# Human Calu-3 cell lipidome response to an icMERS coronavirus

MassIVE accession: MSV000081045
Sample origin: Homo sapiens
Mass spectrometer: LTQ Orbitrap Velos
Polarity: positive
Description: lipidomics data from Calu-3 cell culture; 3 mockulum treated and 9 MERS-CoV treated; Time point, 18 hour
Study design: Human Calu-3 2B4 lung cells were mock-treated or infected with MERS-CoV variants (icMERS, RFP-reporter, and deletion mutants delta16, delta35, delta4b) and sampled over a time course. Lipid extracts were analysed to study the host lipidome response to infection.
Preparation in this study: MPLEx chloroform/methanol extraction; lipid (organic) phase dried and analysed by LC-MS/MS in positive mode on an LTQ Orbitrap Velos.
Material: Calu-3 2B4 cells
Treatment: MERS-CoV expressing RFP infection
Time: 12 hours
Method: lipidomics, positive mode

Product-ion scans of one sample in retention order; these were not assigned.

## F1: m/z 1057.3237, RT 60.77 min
1019.6068;100
969.1556;58
1041.2020;58
664.6816;55
895.2355;28
704.5010;26
1040.1926;24
666.8123;23
727.4354;23
523.3634;21
1022.2902;20
910.3732;20
441.3481;20
799.5066;19
979.4325;19
797.7537;18
874.0875;18
685.4086;18
962.8768;17
494.0932;17
643.2813;17
789.7351;17
760.0458;16
686.2698;16
996.4838;15
983.1628;15
1039.3668;15
836.5236;14
927.9254;13
687.1739;13
497.4567;12
667.5542;12
894.2080;12
613.4824;11
832.8333;10
794.7645;9

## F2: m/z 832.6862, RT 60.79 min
691.6606;100
447.4144;33
446.3900;20
418.3409;20
814.7365;19
633.6165;19
773.6301;16
448.3915;16
183.9938;15
647.6578;14
745.0125;12
744.1084;11
803.4971;11
415.3315;8
670.6590;8
386.3187;8
774.6903;6
823.5085;6
611.0363;6
387.3167;5
789.6407;5
444.3517;5
385.2984;4
355.1060;4
610.0864;4
824.2654;4
742.9967;4

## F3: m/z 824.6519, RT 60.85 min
183.9696;100
683.6215;54
765.6181;43
764.6568;17
641.6335;5
816.1699;3

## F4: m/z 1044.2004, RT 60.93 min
995.0269;100
1027.0621;88
984.6295;72
1011.2186;66
1025.9862;58
907.0916;28
690.6997;27
453.1113;27
983.8054;24
937.1180;22
894.6328;21
655.5542;21
862.5444;20
850.9139;18
943.2127;17
447.1341;17
1028.0786;16
985.4896;15
820.8364;14
986.5587;14
995.6910;13
920.9901;12
930.7997;12
639.3529;12
902.9022;12
982.0324;11
1008.9059;11
795.1491;11
815.5455;11
341.1224;10
879.5477;10
956.1288;10
737.8068;9
969.8315;9
411.8441;9
861.7037;9

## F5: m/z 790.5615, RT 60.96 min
184.0270;100
605.6577;83
184.9989;23
747.5858;22
186.0030;7
731.6213;5
772.8171;4
649.6973;4
771.7007;4

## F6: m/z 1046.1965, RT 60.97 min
1029.0070;100
986.1709;82
1027.9088;68
1009.9862;56
995.2503;45
997.2020;45
1013.0983;30
987.2094;28
1001.8336;27
988.1349;22
892.8462;20
1012.1264;20
797.9388;16
283.1595;16
919.2416;14
939.2842;14
988.9931;13
744.6090;13
855.8369;13
1029.7028;12
870.7151;12
902.6993;12
923.1494;12
392.1097;11
1009.0657;11
521.5287;11
534.9374;11
731.6120;11
738.2092;10
905.9337;10
897.0230;10
802.7464;10
820.4435;10
671.7127;10
413.0388;10
465.5063;10

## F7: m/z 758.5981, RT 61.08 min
617.6494;100
365.2962;42
364.2969;33
394.3515;24
393.3574;22
366.2961;22
740.6645;20
392.3427;16
184.0285;15
391.3198;15
395.3635;11
390.3180;10
419.3720;9
420.3518;6
739.6861;5
418.3411;5
367.3295;5
368.3441;4

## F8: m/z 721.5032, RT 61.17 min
183.9690;100
580.6233;14
185.0101;10
703.7529;8

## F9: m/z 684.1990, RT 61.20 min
341.0173;100
355.0694;61
359.0281;54
221.0842;42
429.0880;39
149.0447;22
225.0426;20
281.0508;17
400.9839;15
285.0093;13
207.0321;11
147.0655;11
239.0948;10
266.9988;10
299.0611;9
475.0024;7
223.0635;6
418.9944;3
415.0366;3

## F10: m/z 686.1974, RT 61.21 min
431.0859;100
343.0150;100
341.0172;92
357.0673;78
355.0693;70
221.0841;64
342.0177;54
361.0257;52
359.0279;48
429.0879;46
356.0699;43
430.0884;38
149.0447;33
225.0428;27
360.0285;27
281.0506;21
222.0847;19
223.0795;19
402.9815;18
239.0947;17
147.0654;16
207.0320;15
283.0480;14
477.0001;13
285.0092;12
400.9836;10
299.0613;10
282.0512;10
266.9984;9
227.0387;8
401.9835;8
287.0066;7
301.0587;6
226.0432;6
295.1024;6
491.0529;6

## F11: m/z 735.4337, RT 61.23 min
379.4198;100
184.0006;40
361.3593;39
718.2531;36
322.0089;31
594.6830;19
593.6592;15
611.6269;12
637.6309;11
589.6303;8
378.8058;7
592.6805;7
615.7320;6
716.7493;4
185.0080;4

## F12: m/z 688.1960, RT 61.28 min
343.0149;100
357.0671;60
361.0258;58
344.0152;42
345.0127;39
223.0802;37
342.0176;36
221.0841;36
341.0171;34
431.0860;33
149.0446;31
433.0841;26
359.0607;26
358.0672;25
362.0257;22
356.0701;22
363.0233;21
225.0430;21
432.0864;20
222.0845;19
360.0284;19
355.0689;19
283.0478;18
227.0394;17
147.0654;16
402.9822;15
151.0412;14
287.0064;13
404.9801;12
207.0319;11
226.0424;10
301.0584;9
281.0504;9
268.9955;9
285.0090;8
430.0859;8

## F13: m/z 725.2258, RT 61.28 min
364.3478;100
681.5443;47
365.3592;37
361.3149;31
707.6683;24
666.6270;18
627.6613;18
362.3767;18
682.5505;16
706.6693;12
667.4276;9
601.7499;7
600.6442;7
351.3408;6
579.7552;5
584.4714;5
207.2522;4
709.0545;4
665.6807;4
669.0657;4
684.3918;4
386.3043;4
583.5920;3
683.5046;3
204.2353;3

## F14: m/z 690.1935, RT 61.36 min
345.0127;100
343.0149;94
344.0151;72
363.0234;56
149.0446;52
223.0804;51
361.0262;50
151.0415;44
227.0393;38
221.0840;36
362.0256;35
359.0648;30
357.0665;28
147.0655;28
346.0136;27
283.0477;27
287.0061;26
209.0279;24
268.9961;23
224.0812;23
342.0169;23
222.0848;22
404.9788;22
358.0668;21
149.0622;19
225.0438;19
347.0120;18
364.0246;17
405.9821;16
150.0432;16
284.0487;16
289.0036;16
285.0452;15
341.0128;14
288.0050;14
226.0420;13

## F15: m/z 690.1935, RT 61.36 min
433.0946;100
690.2025;68
435.0746;49
432.0952;47
434.0890;44
431.1108;41
359.0671;15
345.0184;13
357.0439;12
358.0642;11
342.9928;10
343.9987;10
430.1129;7
360.0528;6
361.0442;5
356.0978;4
672.8241;4
346.0146;3

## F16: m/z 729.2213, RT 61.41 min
340.2919;100
339.2877;46
449.3049;35
440.7205;32
164.0045;29
694.7348;29
452.5190;28
170.9557;28
616.9155;28
288.0037;28
489.4990;28
694.3324;26

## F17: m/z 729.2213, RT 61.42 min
390.2850;100
711.6068;61
669.3954;54
391.2844;52
392.3653;37
670.6010;34
393.2935;27
685.6536;20
710.7176;20
340.3118;15
605.5629;10
339.2939;9
337.3477;8
365.3121;7
609.5131;7
338.3660;7
545.9429;7
686.6650;6
667.5851;6
588.7178;4
643.8312;4
631.5592;4
309.2535;4
399.3243;4
489.2473;4
693.7628;4
546.5940;4
694.6196;4
431.1404;3
520.6886;3
700.8534;3
655.8889;3

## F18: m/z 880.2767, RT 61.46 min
237.0789;100
238.0793;27
239.0754;22
311.0974;6
163.0602;5

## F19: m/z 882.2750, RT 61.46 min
237.0791;100
239.0757;57
238.0796;48
240.0767;11
163.0603;6
313.0955;6
311.0973;4
241.0720;4
312.0983;3

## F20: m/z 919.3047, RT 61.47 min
858.5781;100
859.5926;76
837.7200;55
901.9772;49
836.8094;49
831.3733;42
900.8766;35
883.9492;29
648.3992;23
733.8155;22
736.6924;22
911.3214;21
836.0886;19
832.9380;19
484.4348;18
860.7678;18
757.4213;15
779.6843;14
844.6212;14
700.5870;13
830.1147;13
787.7549;12
631.0460;11
768.3590;11
826.7433;11
633.5754;11
639.5334;10
672.8844;10
631.7789;10
530.2229;10
609.6688;10
734.7083;10
671.2393;10
315.3130;9
740.9874;9
864.8482;9

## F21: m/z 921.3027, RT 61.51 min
838.9296;100
839.7670;100
835.7696;74
861.5680;59
736.7630;39
903.7132;35
836.7377;32
735.7390;31
582.5797;31
860.3502;30
788.8419;30
685.4457;25
763.6078;23
904.9560;22
488.5375;20
655.8464;19
490.3855;18
681.7417;17
833.8015;16
286.0844;15
228.9507;15
305.9779;14
425.3314;13
855.0170;13
878.0309;13
730.6571;12
862.6070;12
810.7166;11
673.7914;11
254.0002;11
334.2824;11
833.0696;10
579.7554;10
462.4188;10
817.8479;9
783.9529;9

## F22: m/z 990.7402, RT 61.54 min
972.8450;100
648.7872;51
810.7618;20
867.5645;17
930.6938;14
901.4288;12
578.6279;11
902.7361;10
828.7806;10
954.5412;9
931.4297;9
932.8520;7
826.6058;7
406.3639;7
571.4968;6
606.6378;6
973.8403;6
796.8932;6
426.2695;5
895.2756;5
892.7753;5
298.1075;5
723.5952;4
465.4592;4
975.9147;4
475.0754;4
800.6418;4
957.6151;4
609.3435;4
585.5926;4
572.5811;4
618.8124;4
958.7851;4
956.0156;4
549.5991;4
732.6420;4

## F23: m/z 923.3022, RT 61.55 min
631.5812;100
593.5616;93
589.5958;76
863.7254;70
887.7872;66
888.8230;56
838.7369;53
905.8828;43
594.5732;43
649.6612;43
906.9276;40
590.5988;36
864.7331;35
869.8318;32
313.3027;30
607.6178;27
613.5269;27
870.8459;26
632.6339;25
575.5291;23
905.1632;19
518.5712;19
547.6049;18
493.5037;18
614.5839;18
497.5203;16
519.7408;15
520.4304;14
521.5153;13
803.8963;13
650.7054;12
355.2936;12
295.2970;12
277.2333;12
492.3127;12
591.5919;12

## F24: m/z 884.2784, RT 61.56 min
239.0755;100
237.0790;97
238.0795;61
240.0766;34
241.0719;18
313.0942;8
163.0604;7
184.0738;5
312.0971;3
311.0987;3
165.0573;3

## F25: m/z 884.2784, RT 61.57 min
835.1980;100
239.0529;7
237.0276;5
833.6245;4
238.0407;4

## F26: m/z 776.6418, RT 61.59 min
184.0089;100
185.0269;25
652.6953;25
186.0134;7
635.7114;4

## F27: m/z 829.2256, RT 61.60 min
184.0730;100
164.0080;19
120.9659;14
785.5451;14
687.5680;13
185.0767;9
237.0788;9
786.5476;6
688.5714;6
489.2368;5
163.0602;5
186.0778;5
145.9976;4
335.3310;3

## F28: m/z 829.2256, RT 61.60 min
607.1844;100
237.0230;69
785.5755;57
786.5834;30
311.0322;28
183.9654;18
385.0904;15
533.1866;10
606.4837;10
687.6368;9
206.9731;6
705.6521;5
442.3004;5
688.6124;5
429.1536;5
355.0520;4
281.0049;4

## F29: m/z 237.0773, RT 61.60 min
237.0790;100
116.9678;29
223.0636;14
195.0359;13
207.0685;12
134.9784;2
207.0319;1
205.0527;1

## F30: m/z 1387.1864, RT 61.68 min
1337.0033;100
1249.0667;73
1263.0897;60
1353.0100;38
1265.1547;31
1323.0210;27
1281.2628;20
1235.0363;18
1248.3226;12
1175.1719;10
1262.1110;9
1161.0435;8
1355.2463;7
1115.2017;7
1339.1810;7
1264.1901;6
1280.3499;5
1160.2025;5
1174.4966;5
1247.2206;4
1147.1111;3
1234.0994;3

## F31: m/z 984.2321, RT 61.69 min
966.8578;100
924.3376;83
965.8047;59
923.2358;36
747.1401;34
838.7410;30
861.5444;29
373.2046;28
431.1129;26
281.0717;24
877.2524;23
896.0748;23
925.6683;22
938.9139;22
447.2139;21
355.1480;19
642.7861;18
446.1467;18
967.9841;17
403.3493;16
796.7314;15
921.8150;15
267.1160;15
844.8230;15
869.6960;14
299.0152;14
859.2441;13
880.6929;13
880.0137;13
840.8345;13
357.1448;13
947.9376;13
902.6458;13
700.6060;12
940.8206;12
937.6840;12

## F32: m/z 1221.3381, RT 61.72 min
1187.1273;100
429.1349;59
355.0595;23
430.1604;22
503.2096;18
356.1717;17
431.1378;16
1185.9076;14
505.2172;13
342.2064;13
1171.3820;10
1213.5420;8
281.0713;7
415.1115;7
1185.1785;7
327.0376;6
325.0799;6
283.0159;6
446.3564;6
371.1407;5
326.0443;5
1079.8607;5
341.0573;5
447.1837;5
1187.7321;4
965.3588;4
504.1877;4
834.5162;4
835.9896;3
998.3749;3
297.1035;3
416.9149;3
953.7281;3
295.1626;3

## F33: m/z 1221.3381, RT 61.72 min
1186.2820;100
429.0452;60
1185.4978;43
430.0720;32
340.9847;30
503.1080;28
355.1011;27
445.1595;22
281.0532;21
356.0373;18
504.1285;17
1184.0410;16
1170.2041;11
342.0803;10
446.1382;9
371.0651;9
324.9211;8
519.1594;6
964.3342;5
724.8940;4
369.2249;4
578.1915;4
282.0524;4
1038.2229;3
326.9031;3
946.4146;3
1211.9479;3

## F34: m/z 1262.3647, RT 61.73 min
1175.0679;100
1101.0994;33
1041.1414;16
1173.1927;13
1174.1190;12
1086.0021;11
864.8869;10
1100.2471;10
1204.3485;10
402.9305;8
1027.0991;7
1013.1174;7
879.1058;7
1099.2323;7
536.4428;6
1205.1394;5
953.0532;5
743.0193;5
659.4468;5
831.0695;5
1122.3954;5
1247.2272;5
878.2138;4
401.0287;4
1042.1772;4
844.8423;4
1226.8459;4
528.8510;3
1189.0948;3

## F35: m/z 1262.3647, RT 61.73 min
1174.0796;100
1100.1210;21
1173.2845;16
1086.1354;13
966.2125;10
1093.5372;10
1253.0906;8
1040.2094;6
953.4520;5
1010.8541;4
817.2167;4
818.0878;4
833.8603;4
923.9470;4
1099.1929;4
744.2245;3
1087.0157;3

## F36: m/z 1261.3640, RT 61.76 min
1173.1558;100
1099.1676;30
1085.1412;24
1011.0665;17
1039.1959;8
1244.0771;7
997.0262;6
817.4696;5
965.2297;5
677.7316;5
877.0259;4
951.1312;4
603.7748;3
770.8979;3
977.7299;3
803.1946;3

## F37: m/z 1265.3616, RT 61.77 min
1177.0702;100
1249.1477;51
1103.1267;37
1176.1638;32
1175.1887;30
838.0972;26
1015.4147;15
983.1041;15
745.9891;14
834.2141;13
954.0349;12
1206.0563;12
990.6531;12
892.6965;11
796.6353;11
757.9385;10
1088.3256;10
1221.3634;10
1012.0562;8
1250.3147;8
1010.8521;8
428.0472;7
955.0245;7
598.6819;6
1044.7131;5
1117.2710;5
833.0187;5
1177.9968;4
1101.9785;4
968.3762;4
816.6678;3
684.1058;3
774.8466;3

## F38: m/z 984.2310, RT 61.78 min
879.1037;100
968.8586;76
928.0628;60
356.0959;56
926.0106;51
967.9682;50
524.3507;47
266.9439;47
374.3195;47
357.1899;46
626.6503;43
448.3502;43
378.1501;39
341.9696;37
863.4865;35
447.3916;33
304.1528;32
936.9959;31
947.9121;30
728.4186;29
344.9397;29
939.1233;29
882.9615;28
281.1154;28
505.1672;27
449.2703;26
759.3629;26
269.0229;26
426.1114;25
349.4323;25
853.8760;25
403.3564;24
921.0024;23
956.0723;23
884.9247;23
341.1290;23

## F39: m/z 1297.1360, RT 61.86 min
1263.0729;100
1248.9680;34
1175.0337;27
1265.0038;25
1262.4581;18
1174.1401;4
1161.0576;4
1281.1396;4
1264.1174;4
1190.9546;3

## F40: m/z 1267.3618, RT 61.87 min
1179.1895;100
1128.2574;80
1119.3756;63
1232.0768;58
1216.2844;57
1177.3490;45
1251.4301;43
1040.2491;42
1142.2609;39
1054.0973;34
1252.2325;29
1160.2748;29
1249.6431;29
951.6464;26
1044.8705;24
955.8793;22
1105.0719;18
1178.2811;18
1250.2961;17
965.1079;16
971.1841;16
1025.1113;15
1120.3066;14
819.4999;14
966.1230;14
1025.9083;12
1127.2833;12
921.2043;12
1045.5334;12
978.8708;12
841.8123;12
1259.5457;11
1107.2009;11
905.5455;11
1017.7347;11
741.6910;11
